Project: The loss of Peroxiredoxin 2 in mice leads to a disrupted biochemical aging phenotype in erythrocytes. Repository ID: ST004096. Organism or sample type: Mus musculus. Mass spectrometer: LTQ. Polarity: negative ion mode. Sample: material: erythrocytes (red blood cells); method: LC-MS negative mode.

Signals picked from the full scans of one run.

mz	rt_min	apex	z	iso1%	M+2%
346.7	6.45	1.4e3	-	-	-
442.9	6.45	1.3e3	-	-	-
397.7	6.45	1.3e3	-	-	-
496.3	6.45	1.2e3	-	-	-
132.2	6.46	6.3e3	-	-	-
156.3	6.46	2.7e3	-	-	-
417.3	6.46	2.2e3	-	-	-
373.2	6.46	2.1e3	-	-	-
298.2	6.46	2.0e3	-	-	-
349.9	6.46	1.7e3	-	-	-
275.9	6.46	1.6e3	-	-	-
394.6	6.46	1.4e3	-	-	-
538.7	6.46	1.2e3	-	-	-
552.8	6.46	1.0e3	-	-	-
106.4	6.47	1.2e4	-	-	-
222.2	6.47	3.9e3	-	-	-
314.1	6.47	3.6e3	-	-	-
218.1	6.47	2.6e3	-	-	-
372.7	6.47	1.6e3	-	-	-
478.4	6.47	1.6e3	-	-	-
466.8	6.47	1.5e3	-	-	-
516.5	6.47	1.3e3	-	-	-
464.5	6.47	1.2e3	-	-	-
272.5	6.47	2.4e3	-	-	-
365.3	6.47	2.0e3	-	-	-
326.0	6.47	1.9e3	-	-	-
289.0	6.47	1.9e3	-	-	-
362.5	6.47	1.7e3	-	-	-
429.9	6.47	1.3e3	-	-	-
377.4	6.47	1.3e3	-	-	-
502.0	6.47	1.2e3	-	-	-
483.4	6.47	1.1e3	-	-	-
622.2	6.47	1.1e3	-	-	-
456.0	6.47	1.1e3	-	-	-
542.4	6.47	1.0e3	-	-	-
480.3	6.48	2.5e3	1	31	-
474.2	6.48	1.1e3	-	-	-
454.6	6.48	1.0e3	-	-	-
292.2	6.49	1.1e3	-	-	-
460.1	6.50	1.6e3	-	-	-
479.4	6.50	1.3e3	-	-	-
607.9	6.50	1.2e3	-	-	-
485.5	6.50	1.0e3	-	-	-
519.9	6.50	1.0e3	-	-	-
379.5	6.50	1.9e3	-	-	-
352.7	6.50	1.2e3	-	-	-
264.4	6.51	1.6e3	-	-	-
420.8	6.51	1.1e3	-	-	-
314.6	6.52	3.1e3	-	-	-
263.1	6.52	1.8e3	-	-	-
532.1	6.52	1.2e3	-	-	-
344.8	6.52	1.1e3	-	-	-
410.8	6.52	1.0e3	-	-	-
363.2	6.52	1.5e3	-	-	-
424.4	6.52	1.3e3	-	-	-
339.0	6.52	1.2e3	-	-	-
431.4	6.52	1.2e3	-	-	-
456.6	6.52	1.1e3	-	-	-
194.3	6.53	6.7e3	-	-	-
265.3	6.53	1.3e3	-	-	-
352.3	6.54	1.1e3	-	-	-
422.6	6.54	1.1e3	-	-	-
238.6	6.55	1.4e3	-	-	-
315.3	6.56	1.9e3	-	-	-
280.3	6.56	1.9e3	-	-	-
321.6	6.56	1.5e3	-	-	-
337.6	6.56	1.1e3	-	-	-
305.2	6.56	1.0e3	1	34	-
332.5	6.57	1.5e3	-	-	-
313.3	6.58	1.5e3	-	-	-
362.3	6.58	1.2e3	-	-	-
326.4	6.58	1.1e3	-	-	-
334.9	6.58	1.0e3	-	-	-
246.9	6.59	2.1e3	-	-	-
350.5	6.59	1.9e3	-	-	-
267.1	6.59	1.7e3	-	-	-
237.1	6.59	1.3e3	-	-	-
314.4	6.60	1.8e3	-	-	-
288.2	6.60	1.8e3	-	-	-
329.8	6.60	1.2e3	-	-	-
351.3	6.61	2.9e3	-	-	-
338.6	6.61	1.9e3	-	-	-
257.3	6.61	2.2e3	-	-	-
156.2	6.61	1.8e3	-	-	-
258.2	6.61	1.3e3	-	-	-
379.5	6.61	1.0e3	-	-	-
273.0	6.62	2.1e3	-	-	-
216.4	6.63	2.2e3	-	-	-
294.7	6.63	1.1e3	-	-	-
366.5	6.63	1.1e3	1	29	-
508.7	6.64	1.2e3	-	-	-
379.0	6.64	1.0e3	-	-	-
330.4	6.65	1.5e3	-	-	-
274.2	6.67	2.4e3	-	-	-
301.0	6.67	1.9e3	-	-	-
352.2	6.67	1.3e3	-	-	-
273.4	6.67	1.2e3	-	-	-
280.3	6.67	1.2e3	-	-	-
238.4	6.69	1.0e3	-	-	-
299.1	6.72	1.8e3	-	-	-
302.2	6.72	1.1e3	-	-	-
287.2	6.73	3.6e3	-	-	-
408.8	6.73	9.8e2	1	27	-
313.3	6.74	1.0e3	-	-	-
330.6	6.76	1.2e3	-	-	-
295.0	6.76	1.1e3	-	-	-
430.7	6.76	1.0e3	-	-	-
274.8	6.76	2.1e3	-	-	-
365.3	6.76	1.2e3	-	-	-
324.7	6.76	1.1e3	-	-	-
338.8	6.77	1.1e3	-	-	-
331.6	6.79	1.0e3	-	-	-
244.3	6.80	1.7e3	-	-	-
263.0	6.80	1.4e3	-	-	-
274.2	6.80	1.2e3	-	-	-
222.3	6.82	2.3e3	-	-	-
312.7	6.82	1.1e3	-	-	-
350.8	6.83	1.6e3	1	22	-
261.2	6.83	1.4e3	-	-	-
266.7	6.83	1.2e3	-	-	-
314.9	6.84	1.7e3	-	-	-
206.2	6.85	1.5e3	-	-	-
120.4	6.88	7.3e3	-	-	-
272.5	6.88	1.9e3	-	-	-
295.4	6.88	1.0e3	-	-	-
379.7	6.88	1.0e3	-	-	-
302.1	6.89	1.4e3	-	-	-
280.3	6.89	1.3e3	-	-	-
330.3	6.90	1.4e3	-	-	-
222.3	6.91	2.1e3	-	-	-
363.2	6.94	1.7e3	-	-	-
314.5	6.95	1.7e3	-	-	-
303.1	6.95	1.2e3	-	-	-
216.2	6.96	1.7e3	-	-	-
265.2	6.96	1.2e3	-	-	-
266.6	6.97	1.6e3	-	-	-
298.4	6.97	1.5e3	-	-	-
285.4	6.99	1.8e3	-	-	-
263.1	6.99	1.2e3	-	-	-
350.5	6.99	1.0e3	-	-	-
315.7	7.02	1.3e3	-	-	-
379.7	7.02	9.9e2	-	-	-
258.4	7.03	2.6e3	-	-	-
236.3	7.03	1.4e3	-	-	-
287.8	7.05	1.2e3	-	-	-
295.1	7.06	1.0e3	-	-	-
350.3	7.08	1.1e3	-	-	-
222.6	7.09	3.4e3	-	-	-
324.4	7.10	1.1e3	-	-	-
350.9	7.11	1.8e3	-	-	-
312.9	7.11	1.2e3	-	-	-
243.2	7.13	4.2e3	-	-	-
274.0	7.13	2.1e3	-	-	-
174.1	7.13	1.9e3	-	-	-
288.2	7.13	1.6e3	-	-	-
258.3	7.13	1.0e3	-	-	-
314.1	7.14	1.1e3	-	-	-
274.2	7.15	1.3e3	-	-	-
272.7	7.16	1.3e3	-	-	-
258.4	7.21	1.6e3	-	-	-
350.3	7.21	1.4e3	-	-	-
379.5	7.21	1.1e3	-	-	-
295.3	7.21	1.0e3	-	-	-
314.3	7.22	1.0e3	-	-	-
280.6	7.23	1.3e3	-	-	-
333.5	7.24	9.9e2	-	-	-
245.3	7.25	1.5e3	-	-	-
146.1	7.29	7.3e3	-	-	-
299.3	7.29	1.4e3	-	-	-
329.7	7.31	1.1e3	-	-	-
226.3	7.33	1.2e3	-	-	-
302.7	7.33	9.9e2	-	-	-
272.6	7.36	1.3e3	-	-	-
373.0	7.36	1.1e3	-	-	-
263.1	7.38	1.1e3	-	-	-
111.2	7.40	2.6e3	-	-	-
329.2	7.41	1.5e3	-	-	-
261.0	7.41	1.3e3	-	-	-
274.0	7.42	1.4e3	-	-	-
206.2	7.43	1.8e3	-	-	-
